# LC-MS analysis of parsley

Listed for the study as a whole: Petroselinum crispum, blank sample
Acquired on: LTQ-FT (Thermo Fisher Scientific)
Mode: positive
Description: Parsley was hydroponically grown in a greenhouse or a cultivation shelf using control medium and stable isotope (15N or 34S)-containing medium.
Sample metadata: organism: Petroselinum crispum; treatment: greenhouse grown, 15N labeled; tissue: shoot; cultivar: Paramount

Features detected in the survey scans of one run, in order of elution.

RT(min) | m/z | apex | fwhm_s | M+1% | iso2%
40.09 | 619.2763 | 4.4e4 | 13 | - | -
40.09 | 502.1535 | 4.3e4 | 20 | - | -
40.09 | 227.1641 | 4.0e4 | 13 | - | -
40.09 | 466.1925 | 3.3e4 | 30 | - | -
40.14 | 526.2242 | 1.1e5 | 12 | - | -
40.14 | 682.3864 | 9.2e4 | 16 | 42 | -
40.14 | 528.2651 | 5.3e4 | 12 | - | -
40.14 | 356.1924 | 4.0e4 | 19 | - | -
40.14 | 511.2386 | 2.5e4 | 25 | - | -
40.14 | 586.2508 | 1.9e4 | 12 | - | -
40.19 | 447.2226 | 9.0e4 | 15 | - | -
40.19 | 631.2589 | 6.6e4 | 16 | - | -
40.19 | 580.3002 | 5.3e4 | 16 | 24 | -
40.19 | 946.4827 | 5.0e4 | 12 | - | -
40.19 | 404.2274 | 4.3e4 | 19 | - | -
40.19 | 427.0873 | 3.9e4 | 19 | - | -
40.19 | 613.2517 | 3.5e4 | 15 | - | -
40.19 | 285.1696 | 3.1e4 | 12 | - | -
40.19 | 267.1591 | 2.1e4 | 18 | - | -
40.19 | 333.1913 | 2.0e4 | 22 | - | -
40.19 | 444.1113 | 1.8e4 | 12 | - | -
40.19 | 207.0863 | 1.5e4 | 47 | - | -
40.23 | 416.2495 | 9.3e4 | 12 | - | -
40.23 | 273.1097 | 5.0e4 | 19 | - | -
40.23 | 363.1644 | 3.5e4 | 15 | - | -
40.23 | 329.0685 | 1.8e4 | 19 | - | -
40.29 | 400.2177 | 1.9e5 | 15 | 18 | -
40.29 | 599.1602 | 3.4e4 | 12 | - | -
40.29 | 570.2209 | 3.1e4 | 35 | - | -
40.29 | 364.1966 | 2.5e4 | 53 | - | -
40.29 | 519.2439 | 2.2e4 | 15 | - | -
40.29 | 381.1751 | 1.9e4 | 15 | - | -
40.29 | 497.1755 | 1.8e4 | 12 | - | -
40.29 | 889.3890 | 1.6e4 | 16 | - | -
40.35 | 497.2356 | 2.0e5 | 15 | 22 | 86
40.35 | 504.3379 | 1.6e5 | 15 | 20 | -
40.35 | 813.2127 | 6.1e4 | 16 | 36 | -
40.35 | 649.3252 | 4.2e4 | 19 | - | -
40.35 | 461.2023 | 4.2e4 | 15 | - | -
40.35 | 612.2509 | 2.3e4 | 28 | - | -
40.35 | 351.1338 | 1.5e4 | 12 | - | -
40.39 | 621.1811 | 8.7e4 | 16 | - | -
40.39 | 398.2022 | 8.5e4 | 16 | 35 | -
40.39 | 508.2066 | 6.1e4 | 13 | - | -
40.39 | 430.1339 | 3.7e4 | 23 | - | -
40.39 | 410.2388 | 2.2e4 | 20 | - | -
40.39 | 535.1826 | 1.5e4 | 28 | - | -
40.44 | 571.2235 | 1.5e5 | 20 | 30 | -
40.44 | 384.2226 | 1.1e5 | 16 | - | -
40.44 | 409.1290 | 8.4e4 | 20 | 19 | -
40.44 | 353.1622 | 8.3e4 | 16 | - | -
40.44 | 627.1558 | 6.6e4 | 13 | - | -
40.44 | 651.3378 | 6.6e4 | 16 | - | -
40.44 | 588.2499 | 6.5e4 | 20 | - | -
40.44 | 733.3086 | 5.0e4 | 13 | - | -
40.44 | 390.1390 | 3.7e4 | 20 | - | -
40.44 | 507.2077 | 2.8e4 | 20 | - | -
40.44 | 367.1964 | 2.6e4 | 13 | - | -
40.44 | 393.1563 | 2.4e4 | 13 | - | -
40.51 | 503.1896 | 7.0e4 | 23 | - | -
40.51 | 404.1187 | 6.8e4 | 23 | - | -
40.51 | 433.1704 | 6.7e4 | 20 | - | -
40.51 | 505.1930 | 3.5e4 | 17 | - | -
40.51 | 420.1870 | 2.4e4 | 34 | - | -
40.51 | 532.2951 | 1.9e4 | 20 | - | -
40.56 | 594.3685 | 1.3e5 | 14 | 34 | -
40.56 | 341.1383 | 1.3e5 | 17 | 25 | -
40.56 | 415.2532 | 7.5e4 | 17 | - | -
40.56 | 562.1767 | 7.1e4 | 20 | - | -
40.56 | 413.1083 | 6.4e4 | 20 | - | -
40.56 | 468.2085 | 5.7e4 | 17 | - | -
40.56 | 538.2140 | 4.7e4 | 30 | - | -
40.56 | 453.2113 | 4.3e4 | 14 | - | -
40.56 | 460.2380 | 3.6e4 | 20 | - | -
40.56 | 487.1825 | 3.5e4 | 17 | - | -
40.56 | 491.2214 | 3.3e4 | 14 | - | -
40.56 | 359.1678 | 2.6e4 | 17 | - | -
40.56 | 373.1280 | 2.1e4 | 17 | - | -
40.62 | 757.2189 | 6.3e4 | 13 | - | -
40.62 | 526.1917 | 4.0e4 | 20 | - | -
40.62 | 521.2630 | 3.7e4 | 17 | - | -
40.62 | 492.2431 | 2.9e4 | 17 | - | -
40.62 | 491.1815 | 2.3e4 | 24 | - | -
40.62 | 425.1469 | 1.4e4 | 21 | - | -
40.67 | 447.2231 | 7.6e4 | 17 | - | -
40.67 | 434.2012 | 6.7e4 | 18 | - | -
40.67 | 267.1586 | 2.6e4 | 17 | - | -
40.67 | 285.1693 | 2.2e4 | 21 | - | -
40.67 | 591.1902 | 2.0e4 | 17 | - | -
40.67 | 592.1839 | 1.7e4 | 36 | - | -
40.67 | 429.2103 | 1.5e4 | 21 | - | -
40.73 | 356.2275 | 7.5e4 | 18 | - | -
40.73 | 463.2173 | 6.3e4 | 33 | - | -
40.73 | 349.1257 | 5.1e4 | 18 | - | -
40.73 | 374.2201 | 4.7e4 | 17 | - | -
40.73 | 861.4417 | 4.2e4 | 29 | - | -
40.73 | 494.1680 | 4.0e4 | 29 | - | -
40.73 | 315.1800 | 2.5e4 | 21 | - | -
40.73 | 227.1643 | 1.7e4 | 34 | - | -
40.73 | 331.1775 | 1.5e4 | 34 | - | -
40.73 | 381.0405 | 1.4e4 | 33 | - | -
40.79 | 311.1699 | 7.6e4 | 22 | - | -
40.79 | 345.1541 | 5.9e4 | 19 | - | -
40.79 | 701.3970 | 2.1e4 | 68 | - | -
40.79 | 351.1346 | 1.8e4 | 19 | - | -
40.85 | 794.3444 | 7.1e4 | 16 | - | -
40.85 | 673.3059 | 6.8e4 | 16 | - | -
40.85 | 680.4092 | 5.5e4 | 16 | - | -
40.85 | 447.1127 | 4.2e4 | 23 | - | -
40.85 | 591.2632 | 3.5e4 | 16 | - | -
40.85 | 506.1873 | 2.9e4 | 16 | - | -
40.85 | 424.2220 | 2.6e4 | 23 | - | -
40.85 | 1381.2104 | 2.5e4 | 49 | - | -
40.85 | 207.0862 | 1.3e4 | 50 | - | -
40.91 | 423.2023 | 1.2e5 | 16 | - | -
40.91 | 569.2814 | 3.5e4 | 19 | - | -
40.91 | 408.2222 | 1.5e4 | 33 | - | -
40.99 | 511.2105 | 1.9e5 | 15 | - | -
40.99 | 498.2538 | 7.7e4 | 15 | - | -
40.99 | 726.4098 | 3.7e4 | 16 | - | -
40.99 | 387.1277 | 2.3e4 | 15 | - | -
40.99 | 389.1805 | 1.5e4 | 29 | - | -
41.05 | 518.3177 | 1.2e5 | 19 | 21 | -
41.05 | 528.2657 | 9.3e4 | 19 | - | -
41.05 | 631.2592 | 8.7e4 | 16 | - | -
41.05 | 538.2876 | 4.7e4 | 19 | - | -
41.05 | 495.2404 | 3.5e4 | 29 | - | -
41.11 | 479.1889 | 1.1e5 | 14 | - | -
41.11 | 526.2450 | 6.4e4 | 25 | - | -
41.11 | 697.1608 | 4.2e4 | 14 | - | -
41.11 | 453.2320 | 2.9e4 | 23 | - | -
41.11 | 404.1535 | 2.7e4 | 21 | - | -
41.11 | 410.2391 | 2.5e4 | 26 | - | -
41.18 | 486.2907 | 8.1e4 | 14 | - | -
41.18 | 340.1599 | 7.6e4 | 25 | 19 | -
41.18 | 551.2125 | 4.9e4 | 18 | - | -
41.18 | 507.1646 | 4.6e4 | 25 | - | -
41.18 | 715.3757 | 4.0e4 | 48 | - | -
41.18 | 369.1172 | 2.9e4 | 18 | - | -
41.23 | 607.2030 | 8.9e4 | 25 | - | -
41.23 | 499.2382 | 5.1e4 | 14 | - | -
41.23 | 642.2445 | 4.2e4 | 21 | - | -
41.23 | 305.1230 | 3.1e4 | 21 | - | -
41.23 | 451.0641 | 2.7e4 | 22 | - | -
41.23 | 621.2039 | 2.1e4 | 18 | - | -
41.23 | 592.3230 | 1.8e4 | 18 | - | -
41.28 | 541.2619 | 1.3e5 | 18 | - | -
41.28 | 548.3636 | 9.8e4 | 18 | 30 | -
41.28 | 521.2584 | 6.9e4 | 29 | - | -
41.28 | 395.0973 | 5.9e4 | 22 | - | -
41.28 | 566.2796 | 5.2e4 | 26 | - | -
41.34 | 341.0996 | 1.8e5 | 29 | 20 | -
41.34 | 843.2211 | 1.3e5 | 18 | - | -
41.34 | 450.1967 | 9.1e4 | 31 | - | -
41.34 | 616.2614 | 8.1e4 | 18 | - | -
41.34 | 419.1720 | 5.4e4 | 13 | - | -
41.34 | 492.2439 | 5.1e4 | 21 | - | -
41.34 | 638.3966 | 5.0e4 | 15 | - | -
41.34 | 410.2015 | 3.5e4 | 21 | - | -
41.34 | 713.3618 | 2.0e4 | 69 | - | -
41.34 | 415.1605 | 2.0e4 | 32 | - | -
41.40 | 379.1735 | 1.9e5 | 21 | - | -
41.40 | 386.2744 | 1.9e5 | 18 | 19 | -
41.40 | 436.2183 | 1.3e5 | 22 | 20 | -
41.40 | 608.2164 | 6.7e4 | 25 | - | -
41.40 | 506.1881 | 3.9e4 | 18 | - | -
41.40 | 393.1743 | 3.1e4 | 26 | - | -
41.40 | 699.2630 | 2.7e4 | 21 | - | -
41.47 | 344.1341 | 5.5e4 | 21 | - | -
41.47 | 363.1985 | 2.5e4 | 22 | - | -
41.54 | 465.2328 | 2.1e5 | 21 | - | -
41.54 | 385.1859 | 1.6e5 | 18 | 16 | -
41.54 | 416.2493 | 5.5e4 | 18 | - | -
41.54 | 354.2106 | 3.0e4 | 18 | - | -
41.54 | 313.1654 | 3.0e4 | 30 | - | -
41.54 | 417.2080 | 2.6e4 | 21 | - | -
41.59 | 453.1549 | 2.0e5 | 22 | - | -
41.59 | 530.1865 | 1.8e5 | 18 | 24 | -
41.59 | 397.1885 | 1.7e5 | 18 | 23 | -
41.59 | 942.4568 | 1.5e5 | 14 | - | -
41.59 | 295.1022 | 1.4e5 | 22 | - | -
41.59 | 501.1732 | 7.6e4 | 18 | - | -
41.59 | 437.1828 | 6.3e4 | 14 | - | -
41.59 | 513.1602 | 4.5e4 | 18 | - | -
41.59 | 650.3273 | 3.6e4 | 18 | - | -
41.59 | 410.2381 | 1.9e4 | 14 | - | -
41.59 | 499.1564 | 1.3e4 | 35 | - | -
41.64 | 459.2802 | 1.0e5 | 18 | - | -
41.64 | 425.1443 | 8.5e4 | 18 | - | -
41.64 | 326.1808 | 6.9e4 | 18 | - | -
41.64 | 511.2391 | 4.8e4 | 14 | - | -
41.64 | 624.3799 | 2.5e4 | 18 | - | -
41.64 | 477.1381 | 1.9e4 | 14 | - | -
41.70 | 339.1046 | 1.5e5 | 22 | 15 | -
41.70 | 497.2354 | 5.8e4 | 15 | - | -
41.70 | 465.1383 | 5.6e4 | 19 | - | -
41.70 | 403.1599 | 2.9e4 | 19 | - | -
41.70 | 337.1986 | 2.5e4 | 22 | - | -
41.70 | 356.1337 | 2.4e4 | 19 | - | -
41.70 | 321.0808 | 1.6e4 | 19 | - | -
41.77 | 542.2593 | 1.6e5 | 20 | - | -
41.77 | 363.1801 | 1.5e5 | 20 | - | -
41.77 | 350.2173 | 1.1e5 | 16 | - | -
41.77 | 507.1646 | 4.1e4 | 26 | 34 | -
41.77 | 498.2572 | 3.6e4 | 23 | - | -
41.77 | 552.2325 | 3.0e4 | 24 | - | -
41.77 | 406.1709 | 2.3e4 | 42 | - | -
41.77 | 364.1989 | 1.9e4 | 20 | - | -
41.77 | 392.2878 | 1.4e4 | 44 | - | -
41.83 | 347.1699 | 1.0e5 | 20 | - | -
41.83 | 473.2557 | 8.7e4 | 16 | 24 | -
41.83 | 418.2461 | 7.2e4 | 21 | - | -
41.83 | 647.2184 | 7.2e4 | 21 | - | -
41.83 | 693.3335 | 4.7e4 | 16 | - | -
41.83 | 359.1701 | 4.2e4 | 33 | - | -
41.83 | 455.2489 | 3.0e4 | 30 | - | -
41.83 | 329.1593 | 2.3e4 | 16 | - | -
41.90 | 390.1393 | 1.6e5 | 21 | 17 | -
41.90 | 412.2175 | 1.3e5 | 16 | - | -
41.90 | 427.2358 | 1.1e5 | 16 | - | -
41.90 | 484.2743 | 9.2e4 | 25 | 27 | -
41.90 | 538.2855 | 6.3e4 | 28 | - | -
41.90 | 521.1311 | 3.7e4 | 16 | - | -
41.90 | 355.1015 | 3.0e4 | 16 | - | -
41.90 | 440.2333 | 2.7e4 | 20 | - | -
41.90 | 452.2099 | 2.1e4 | 29 | - | -
41.90 | 415.1226 | 1.6e4 | 20 | - | -
41.97 | 549.1406 | 1.9e5 | 16 | 23 | -
41.97 | 387.2013 | 1.4e5 | 20 | 18 | -
41.97 | 517.2856 | 1.3e5 | 16 | - | -
41.97 | 464.2130 | 1.1e5 | 20 | - | -
41.97 | 555.2421 | 1.0e5 | 20 | - | -
41.97 | 787.2682 | 5.6e4 | 16 | 46 | -
41.97 | 432.1505 | 5.3e4 | 20 | - | -
41.97 | 413.1443 | 5.3e4 | 24 | - | -
41.97 | 404.2281 | 3.0e4 | 16 | - | -
41.97 | 207.1591 | 1.3e4 | 44 | - | -
42.04 | 536.1979 | 1.6e5 | 37 | 29 | -
42.04 | 463.2168 | 1.2e5 | 20 | - | -
42.04 | 348.2014 | 9.2e4 | 21 | - | -
42.04 | 347.1333 | 7.7e4 | 25 | - | -
42.04 | 511.1708 | 5.3e4 | 20 | - | -
42.04 | 265.1436 | 4.2e4 | 29 | - | -
42.04 | 944.4772 | 3.3e4 | 16 | - | -
42.04 | 503.2495 | 2.9e4 | 16 | - | -
42.04 | 266.2323 | 2.8e4 | 49 | - | -
42.04 | 467.2592 | 2.3e4 | 21 | - | -
42.11 | 465.2334 | 1.7e5 | 33 | 22 | -
42.11 | 447.2229 | 1.3e5 | 21 | - | -
42.11 | 285.1697 | 7.0e4 | 17 | - | -
42.11 | 612.2499 | 4.8e4 | 37 | - | -
42.11 | 566.3255 | 4.0e4 | 27 | - | -
42.11 | 274.1290 | 3.7e4 | 16 | - | -
42.11 | 595.2196 | 2.8e4 | 25 | - | -
42.17 | 350.2172 | 2.1e5 | 20 | 14 | -
42.17 | 547.3319 | 1.3e5 | 20 | 25 | -
42.17 | 547.2388 | 1.2e5 | 20 | 34 | -
42.17 | 585.2891 | 8.4e4 | 20 | - | -
42.17 | 383.2066 | 4.2e4 | 20 | - | -
42.17 | 863.4497 | 3.4e4 | 24 | - | -
42.17 | 315.1802 | 3.4e4 | 37 | - | -
42.17 | 333.1905 | 2.5e4 | 20 | - | -
42.17 | 625.3069 | 2.5e4 | 20 | - | -
42.25 | 442.1700 | 1.0e5 | 16 | - | -
42.25 | 512.2339 | 8.9e4 | 18 | - | -
42.25 | 592.3903 | 4.7e4 | 16 | - | -
42.25 | 245.0804 | 2.8e4 | 16 | - | -
42.25 | 435.2107 | 2.5e4 | 24 | - | -
42.32 | 393.1525 | 1.7e5 | 21 | 16 | -
42.32 | 281.1383 | 1.5e5 | 18 | - | -
42.32 | 400.2540 | 1.4e5 | 18 | - | -
42.32 | 352.1602 | 1.3e5 | 21 | 18 | -
42.32 | 542.2445 | 1.1e5 | 15 | - | -
42.32 | 399.1653 | 9.4e4 | 56 | - | -
42.32 | 551.2126 | 7.5e4 | 13 | - | -
42.32 | 363.1646 | 7.3e4 | 15 | - | -
42.32 | 461.2001 | 5.6e4 | 23 | - | -
42.32 | 813.2110 | 3.8e4 | 15 | - | -
42.32 | 377.1767 | 3.0e4 | 13 | - | -
42.37 | 765.2222 | 9.8e4 | 19 | 37 | -
42.37 | 455.2487 | 7.5e4 | 16 | - | -
42.37 | 472.2753 | 6.3e4 | 13 | - | -
42.37 | 323.2054 | 3.9e4 | 16 | - | -
42.37 | 520.2049 | 3.7e4 | 19 | - | -
42.37 | 652.2827 | 2.2e4 | 12 | - | -
42.42 | 389.2170 | 1.3e5 | 19 | 22 | -
42.42 | 419.1905 | 1.1e5 | 19 | - | -
42.42 | 519.1854 | 9.7e4 | 19 | - | -
42.42 | 372.1654 | 8.2e4 | 15 | - | -
42.42 | 411.1109 | 5.7e4 | 19 | - | -
42.42 | 383.1701 | 5.2e4 | 19 | - | -
42.42 | 464.2485 | 2.7e4 | 15 | - | -
42.42 | 764.3292 | 2.3e4 | 15 | - | -
42.42 | 540.3423 | 1.8e4 | 21 | - | -
42.47 | 762.3177 | 1.8e5 | 19 | - | -
42.47 | 327.1073 | 1.7e5 | 19 | 21 | -
42.47 | 616.2611 | 1.4e5 | 19 | 26 | -
42.47 | 429.1394 | 8.9e4 | 16 | - | -
42.47 | 745.2928 | 6.2e4 | 19 | - | -
42.47 | 506.1873 | 6.1e4 | 12 | - | -
42.47 | 538.2873 | 5.8e4 | 12 | - | -
42.47 | 349.0896 | 5.7e4 | 24 | - | -
42.47 | 489.1601 | 4.9e4 | 19 | - | -
42.47 | 675.1900 | 4.0e4 | 16 | - | -
42.47 | 462.2313 | 3.3e4 | 21 | - | -
42.47 | 806.3408 | 2.8e4 | 28 | - | -
42.47 | 371.1340 | 2.7e4 | 12 | - | -
42.47 | 667.1477 | 2.7e4 | 12 | - | -
42.47 | 400.1686 | 2.0e4 | 49 | - | -
42.47 | 331.1756 | 1.6e4 | 28 | - | -
42.47 | 207.0865 | 1.4e4 | 32 | - | -
42.51 | 365.0634 | 1.4e5 | 28 | 14 | -
42.51 | 445.1337 | 1.2e5 | 21 | 22 | -
42.51 | 653.2078 | 1.2e5 | 19 | 30 | -
42.51 | 325.1130 | 6.0e4 | 16 | - | -
42.51 | 508.2051 | 4.0e4 | 16 | - | -
42.51 | 462.1597 | 3.7e4 | 21 | - | -
42.51 | 694.3513 | 3.6e4 | 13 | - | -
42.51 | 707.1283 | 3.2e4 | 15 | - | -
42.51 | 386.1450 | 2.6e4 | 16 | - | -
42.51 | 476.1840 | 1.5e4 | 28 | - | -
42.57 | 457.1820 | 1.8e5 | 19 | - | -
42.57 | 492.2429 | 8.8e4 | 19 | - | -
42.57 | 843.2195 | 8.5e4 | 15 | 52 | -
42.57 | 535.2762 | 7.0e4 | 20 | - | -
42.57 | 550.2135 | 6.8e4 | 19 | - | -
42.64 | 537.1241 | 5.0e4 | 23 | - | -
42.64 | 490.2294 | 4.2e4 | 27 | - | -
42.64 | 607.2023 | 3.9e4 | 23 | - | -
42.64 | 519.3183 | 3.7e4 | 34 | - | -
42.64 | 440.2330 | 3.0e4 | 16 | - | -
42.71 | 430.3005 | 1.6e5 | 20 | 23 | -
42.71 | 203.0866 | 6.3e4 | 20 | - | -
42.71 | 642.2365 | 4.6e4 | 35 | - | -
42.71 | 412.2185 | 4.1e4 | 13 | - | -
42.71 | 467.2503 | 3.6e4 | 28 | - | -
42.71 | 452.2125 | 2.1e4 | 52 | - | -
42.78 | 443.1914 | 1.4e5 | 16 | - | -
42.78 | 425.0925 | 1.3e5 | 24 | - | -
42.78 | 612.2496 | 1.1e5 | 24 | 35 | -
42.78 | 657.2704 | 1.1e5 | 21 | - | -
42.78 | 385.1857 | 9.4e4 | 16 | - | -
42.78 | 595.2196 | 8.8e4 | 16 | - | -
42.78 | 721.2161 | 3.8e4 | 16 | - | -
42.85 | 471.2619 | 2.0e5 | 16 | 25 | -
42.85 | 564.1915 | 9.7e4 | 24 | - | -
42.85 | 390.1759 | 8.4e4 | 16 | - | -
42.85 | 561.3122 | 8.1e4 | 15 | - | -
42.85 | 339.1065 | 7.8e4 | 24 | - | -
42.85 | 599.2677 | 5.6e4 | 15 | - | -
42.85 | 463.2166 | 4.6e4 | 24 | - | -
42.85 | 309.1224 | 3.6e4 | 16 | - | -
42.85 | 364.1965 | 3.5e4 | 15 | - | -
42.85 | 341.1379 | 3.5e4 | 21 | - | -
42.85 | 1381.2817 | 2.9e4 | 73 | - | -
42.85 | 502.2954 | 1.8e4 | 26 | - | -
42.91 | 586.2504 | 7.2e4 | 19 | - | -
42.91 | 462.2720 | 6.7e4 | 15 | - | -
42.91 | 842.2348 | 6.3e4 | 22 | - | -
42.91 | 249.0602 | 5.8e4 | 30 | - | -
42.91 | 825.2075 | 4.8e4 | 15 | - | -
42.91 | 451.0635 | 4.4e4 | 22 | - | -
42.91 | 472.1447 | 3.9e4 | 23 | - | -
42.91 | 507.2389 | 3.7e4 | 28 | - | -
42.98 | 449.2383 | 1.7e5 | 18 | - | -
42.98 | 460.2751 | 1.4e5 | 18 | - | -
42.98 | 892.3436 | 1.2e5 | 22 | 48 | -
42.98 | 896.3764 | 8.2e4 | 15 | - | -
42.98 | 287.1854 | 8.0e4 | 18 | - | -
42.98 | 591.3594 | 7.9e4 | 14 | - | -
42.98 | 551.1024 | 7.0e4 | 18 | - | -
42.98 | 629.3143 | 4.4e4 | 14 | - | -
42.98 | 290.0867 | 2.5e4 | 26 | - | -
43.03 | 295.1023 | 1.0e5 | 31 | - | -
43.03 | 501.1752 | 7.1e4 | 27 | 24 | -
43.03 | 942.4554 | 5.8e4 | 14 | - | -
43.03 | 459.1711 | 5.5e4 | 14 | - | -
43.03 | 513.2535 | 5.4e4 | 18 | - | -
43.10 | 283.1538 | 9.4e4 | 28 | - | -
43.10 | 445.2064 | 9.3e4 | 41 | - | -
43.10 | 562.2123 | 4.5e4 | 18 | - | -
43.10 | 545.1874 | 3.1e4 | 14 | - | -
43.10 | 424.2179 | 2.2e4 | 37 | - | -
43.15 | 581.1502 | 1.2e5 | 21 | - | -
43.15 | 499.1811 | 5.1e4 | 16 | - | -
43.15 | 485.2001 | 1.9e4 | 18 | - | -
43.15 | 253.0837 | 1.3e4 | 19 | - | -
43.22 | 693.2396 | 7.9e4 | 17 | - | -
43.22 | 716.4084 | 7.2e4 | 17 | - | -
43.22 | 681.3664 | 6.8e4 | 22 | - | -
43.22 | 350.2168 | 3.4e4 | 17 | - | -
43.22 | 690.2385 | 3.1e4 | 23 | - | -
43.22 | 339.0921 | 2.9e4 | 38 | - | -
43.30 | 429.1389 | 2.0e5 | 20 | - | -
43.30 | 404.1550 | 1.6e5 | 23 | 22 | -
43.30 | 411.1295 | 1.0e5 | 15 | - | -
43.30 | 780.2930 | 5.6e4 | 19 | - | -
43.30 | 465.2325 | 3.7e4 | 23 | - | -
43.30 | 785.2520 | 3.1e4 | 23 | - | -
43.30 | 415.1785 | 2.1e4 | 21 | - | -
